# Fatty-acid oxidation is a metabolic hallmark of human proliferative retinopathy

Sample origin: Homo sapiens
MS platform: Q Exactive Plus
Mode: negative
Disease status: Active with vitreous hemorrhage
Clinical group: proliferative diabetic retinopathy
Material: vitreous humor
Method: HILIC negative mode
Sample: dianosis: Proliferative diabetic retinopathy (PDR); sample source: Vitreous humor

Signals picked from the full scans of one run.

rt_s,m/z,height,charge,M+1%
562,401.078,1.2e6,-,-
562,95.980,5.5e5,-,-
564,209.013,4.2e5,-,-
564,136.991,3.7e5,-,-
564,402.082,3.1e5,1,18
564,172.951,4.0e5,-,-
564,175.036,1.3e5,-,-
565,142.020,2.3e5,-,-
566,142.020,2.3e5,-,-
567,89.024,1.3e6,-,-
567,201.026,5.7e5,-,-
567,172.950,3.8e5,-,-
568,116.929,6.7e5,-,-
568,108.996,5.9e5,-,-
568,174.993,1.9e5,-,-
568,89.024,1.3e6,-,-
568,133.014,1.5e5,-,-
569,173.961,1.6e5,-,-
571,89.024,1.4e6,-,-
571,142.020,2.2e5,-,-
572,172.951,3.8e5,-,-
573,142.020,2.3e5,-,-
573,204.034,1.5e5,-,-
573,205.035,1.0e6,1,9
574,214.079,1.3e5,-,-
574,111.009,1.4e6,-,-
574,131.035,1.9e5,-,-
574,77.970,1.5e5,-,-
575,108.996,5.9e5,-,-
575,105.019,5.1e5,-,-
575,95.980,6.0e5,-,-
575,89.024,1.1e6,-,-
575,142.020,2.1e5,-,-
575,173.961,1.6e5,-,-
575,87.009,6.0e5,-,-
576,129.019,8.6e5,-,-
576,147.030,5.7e5,-,-
577,89.024,1.3e6,-,-
577,130.999,1.4e5,-,-
577,87.009,1.4e6,-,-
